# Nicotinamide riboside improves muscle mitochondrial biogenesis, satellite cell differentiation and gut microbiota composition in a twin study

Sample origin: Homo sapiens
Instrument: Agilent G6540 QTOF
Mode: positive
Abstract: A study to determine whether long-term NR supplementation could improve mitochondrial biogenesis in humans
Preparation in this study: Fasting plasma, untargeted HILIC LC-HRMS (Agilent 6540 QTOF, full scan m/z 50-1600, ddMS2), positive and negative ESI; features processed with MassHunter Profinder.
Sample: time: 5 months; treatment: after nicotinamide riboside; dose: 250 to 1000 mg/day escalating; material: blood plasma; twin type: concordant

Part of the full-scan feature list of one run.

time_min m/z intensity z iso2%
0.55 854.431 1.3e3 - -
0.55 510.256 1.2e3 - -
0.55 825.416 1.2e3 - -
0.55 1142.560 1.2e3 1 -
0.55 1026.513 1.2e3 1 -
0.55 364.307 1.1e3 - -
0.55 1013.503 1.1e3 - -
0.55 243.288 1.1e3 - -
0.55 724.371 9.6e2 - -
0.55 203.064 9.6e2 - -
0.55 1330.660 8.7e2 - -
0.55 234.222 8.1e2 - -
0.55 1316.647 7.2e2 - -
0.55 891.438 7.0e2 - -
0.55 738.365 6.8e2 - -
0.56 599.254 2.2e3 - -
0.56 607.295 2.1e3 - -
0.56 1056.523 1.8e3 - -
0.56 1158.587 1.7e3 - -
0.56 1144.569 1.7e3 - -
0.56 1100.546 1.4e3 - -
0.56 856.451 1.3e3 - -
0.56 170.119 1.1e3 - -
0.56 59.060 1.1e3 - -
0.56 408.331 1.0e3 - -
0.56 889.440 1.0e3 - -
0.56 1156.574 9.3e2 - -
0.56 954.464 9.0e2 - -
0.56 804.409 8.9e2 - -
0.56 942.465 8.7e2 - -
0.56 1042.521 7.3e2 - -
0.56 242.219 6.3e2 - -
0.57 178.087 1.6e3 - -
0.57 162.128 1.2e3 - -
0.57 984.493 1.2e3 - -
0.57 1186.586 1.1e3 1 -
0.57 955.473 1.1e3 1 -
0.57 633.254 1.0e3 - -
0.57 1274.631 8.8e2 - -
0.57 1230.612 8.3e2 - -
